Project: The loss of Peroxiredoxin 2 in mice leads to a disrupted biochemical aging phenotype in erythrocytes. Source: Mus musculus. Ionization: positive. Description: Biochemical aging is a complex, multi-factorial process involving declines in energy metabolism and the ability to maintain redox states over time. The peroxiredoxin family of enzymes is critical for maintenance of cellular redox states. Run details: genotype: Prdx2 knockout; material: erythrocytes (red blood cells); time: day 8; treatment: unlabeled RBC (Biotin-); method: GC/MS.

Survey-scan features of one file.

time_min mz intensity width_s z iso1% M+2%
8.83 129.8 7.6e4 2 - - -
8.84 71.4 1.3e5 2 - - -
8.84 221.1 1.6e5 2 - - -
8.84 281.1 1.3e5 3 1 33 -
8.84 355.2 1.1e5 1 - - -
8.86 108.0 9.2e4 2 - - -
8.86 124.0 8.3e4 1 - - -
8.86 96.1 8.7e4 2 - - -
8.86 108.3 7.4e4 2 - - -
8.88 216.2 1.1e5 1 - - -
8.88 205.3 8.3e4 1 - - -
8.88 188.2 2.5e5 1 1 17 17
8.88 204.2 7.1e4 1 - - -
8.89 74.2 1.2e5 3 - - -
8.89 191.1 8.1e4 2 - - -
8.90 192.1 8.4e4 2 - - -
8.91 218.2 1.3e5 1 - - -
8.91 148.3 7.7e4 3 - - -
8.91 195.3 7.6e4 1 - - -
8.92 221.2 1.2e5 2 - - -
8.92 355.1 7.1e4 1 - - -
8.93 73.3 2.7e5 1 - - -
8.93 209.1 1.2e5 6 - - -
8.96 147.8 7.3e4 3 - - -
8.96 133.1 8.2e4 1 - - -
8.96 148.1 8.7e4 4 - - -
8.97 86.1 1.0e5 2 - - -
8.99 191.0 1.0e5 3 - - -
9.00 206.4 1.0e5 2 - - -
9.01 209.0 1.2e5 3 1 20 -
9.01 211.1 9.2e4 1 - - -
9.01 146.6 1.1e5 3 - - -
9.06 209.1 1.2e5 3 - - -
9.08 116.9 9.1e4 1 - - -
9.09 72.2 1.4e5 5 - - -
9.09 453.2 2.4e5 1 1 16 -
9.09 206.7 2.0e5 2 - - -
9.09 299.1 1.4e5 1 1 32 28
9.09 133.1 1.1e5 2 - - -
9.09 77.0 1.3e5 3 - - -
9.09 193.2 8.7e4 3 - - -
9.10 281.2 1.0e5 3 - - -
9.14 280.9 8.4e4 5 - - -
9.15 86.1 1.4e5 2 - - -
9.15 69.1 7.6e4 4 - - -
9.15 86.3 1.5e5 3 - - -
9.16 208.2 1.5e5 1 - - -
9.17 132.1 1.0e5 1 - - -
9.17 231.2 9.5e4 1 - - -
9.17 116.1 1.7e5 1 - - -
9.18 76.7 9.1e4 2 - - -
9.19 206.5 1.3e5 4 - - -
9.19 146.4 9.1e4 2 - - -
9.20 148.1 8.4e4 4 - - -
9.20 96.0 8.7e4 3 - - -
9.21 281.1 7.2e4 2 - - -
9.22 341.3 1.8e5 1 1 32 11
9.22 206.6 1.6e5 2 - - -
9.22 191.0 9.4e4 4 - - -
9.22 228.3 7.6e4 1 - - -
9.22 148.3 7.5e4 1 - - -
9.22 207.8 9.4e4 3 - - -
9.22 521.3 7.4e4 1 - - -
9.24 205.5 8.3e4 3 - - -
9.25 86.1 1.4e5 2 1 12 15
9.27 193.2 7.7e4 1 - - -
9.29 77.1 2.0e5 2 - - -
9.29 93.0 2.0e5 2 - - -
9.29 70.1 7.2e4 3 - - -
9.30 133.0 2.9e5 1 - - -
9.30 78.0 2.1e5 1 - - -
9.30 57.2 1.9e5 1 - - -
9.30 103.2 1.2e5 1 - - -
9.30 79.0 1.1e5 1 - - -
9.30 119.1 1.0e5 1 - - -
9.30 117.2 1.0e5 1 - - -
9.30 69.1 9.3e4 2 - - -
9.30 148.2 9.1e4 2 - - -
9.30 56.1 7.9e4 3 - - -
9.30 105.1 3.1e5 1 - - -
9.30 65.0 1.8e5 1 - - -
9.30 104.1 1.6e5 1 - - -
9.30 55.2 1.5e5 1 - - -
9.30 71.1 1.4e5 1 - - -
9.30 134.2 1.0e5 1 - - -
9.30 119.3 8.9e4 2 - - -
9.30 217.1 8.2e4 2 - - -
9.30 79.3 7.5e4 2 - - -
9.32 280.9 1.1e5 2 - - -
9.34 206.4 1.4e5 2 - - -
9.34 281.2 8.5e4 8 - - -
9.35 219.4 8.4e4 1 - - -
9.35 72.1 3.2e5 1 - - -
9.35 275.7 1.7e5 2 - - -
9.35 165.2 1.7e5 1 - - -
9.35 205.2 1.5e5 1 - - -
9.35 219.1 1.3e5 1 - - -
9.35 190.2 9.7e4 1 - - -
9.35 220.7 8.7e4 3 - - -
9.35 191.1 8.6e4 4 - - -
9.35 129.3 8.2e4 2 - - -
9.35 177.1 7.0e4 1 - - -
9.36 261.3 3.1e5 1 1 14 -
9.36 276.3 2.9e5 2 - - -
9.36 189.2 1.9e5 1 - - -
9.36 145.2 1.9e5 2 - - -
9.36 290.8 1.6e5 2 - - -
9.36 119.1 1.4e5 1 - - -
9.36 105.1 1.3e5 1 1 16 26
9.36 128.2 1.3e5 1 - - -
9.36 55.1 1.3e5 1 - - -
9.36 275.2 1.3e5 1 - - -
9.36 129.0 1.1e5 2 - - -
9.36 291.5 1.1e5 2 - - -
9.36 115.2 9.8e4 2 - - -
9.36 146.3 9.4e4 2 - - -
9.36 161.1 9.1e4 1 - - -
9.36 71.2 9.0e4 1 - - -
9.36 91.2 8.7e4 2 - - -
9.36 130.9 8.2e4 2 - - -
9.36 59.0 7.5e4 2 - - -
9.36 188.2 7.1e4 2 - - -
9.36 291.7 1.2e5 2 - - -
9.36 208.0 1.1e5 2 - - -
9.36 203.1 9.8e4 2 - - -
9.36 131.2 9.4e4 2 - - -
9.36 69.0 8.0e4 2 - - -
9.36 193.1 7.9e4 2 - - -
9.37 56.3 1.2e5 2 - - -
9.42 149.1 8.7e4 1 - - -
9.42 133.1 7.3e4 2 - - -
9.43 96.1 8.7e4 5 - - -
9.43 86.2 1.1e5 2 - - -
9.46 206.5 1.5e5 1 - - -
9.47 260.3 2.1e5 1 - - -
9.47 217.2 1.3e5 1 - - -
9.47 128.1 1.1e5 1 - - -
9.47 55.1 9.6e4 1 - - -
9.47 191.1 8.1e4 2 - - -
9.50 72.7 2.1e5 3 - - -
9.50 280.9 7.7e4 2 - - -
9.51 85.3 7.3e4 1 - - -
9.51 86.1 2.1e5 2 - - -
9.57 156.1 2.5e5 1 - - -
9.57 128.2 2.1e5 1 - - -
9.57 188.2 1.6e5 1 - - -
9.57 131.0 1.3e5 1 - - -
9.57 146.0 1.1e5 2 - - -
9.57 218.2 8.2e4 2 - - -
9.57 139.3 7.7e4 1 - - -
9.57 157.1 7.0e4 1 - - -
9.57 317.2 3.0e5 1 1 31 -
9.57 126.1 2.4e5 1 - - -
9.57 216.1 2.0e5 2 - - -
9.57 211.2 1.6e5 1 - - -
9.57 202.4 1.6e5 1 - - -
9.57 133.1 1.4e5 2 - - -
9.57 145.6 1.2e5 2 - - -
9.57 319.3 1.2e5 1 1 20 9
9.57 226.1 1.1e5 3 - - -
9.57 100.2 1.0e5 1 - - -
9.57 130.1 9.1e4 1 - - -
9.57 217.0 9.0e4 1 - - -
9.57 200.3 8.8e4 2 - - -
9.57 59.1 8.3e4 1 - - -
9.57 301.3 7.7e4 1 - - -
9.57 129.1 7.5e4 2 - - -
9.57 155.3 1.5e5 1 - - -
9.57 131.2 1.2e5 2 - - -
9.57 127.5 9.8e4 2 - - -
9.57 206.3 9.4e4 2 - - -
9.58 77.0 1.3e5 3 - - -
9.61 281.1 1.0e5 2 - - -
9.61 86.2 8.2e4 2 - - -
9.65 72.1 7.1e4 2 - - -
9.67 146.2 7.2e4 4 - - -
9.69 148.2 8.3e4 2 - - -
9.72 201.1 2.5e5 1 - - -
9.72 56.2 2.2e5 1 - - -
9.72 97.1 2.0e5 1 - - -
9.72 98.1 1.8e5 1 - - -
9.72 71.0 1.8e5 2 - - -
9.72 81.1 1.6e5 1 - - -
9.72 54.1 1.3e5 2 - - -
9.72 202.3 1.1e5 1 - - -
9.72 144.0 9.5e4 2 - - -
9.72 257.1 9.2e4 1 - - -
9.72 159.1 8.7e4 2 - - -
9.72 110.7 7.0e4 2 - - -
9.72 133.1 2.8e5 1 - - -
9.72 128.2 2.7e5 1 - - -
9.72 61.1 2.5e5 1 1 7 6
9.72 95.1 2.4e5 1 - - -
9.72 227.1 2.3e5 1 - - -
9.72 67.1 2.1e5 1 - - -
9.72 243.1 2.0e5 1 1 22 14
9.72 70.0 1.7e5 1 - - -
9.72 268.2 1.7e5 1 - - -
9.72 143.2 1.7e5 1 - - -
9.72 58.2 1.5e5 1 - - -
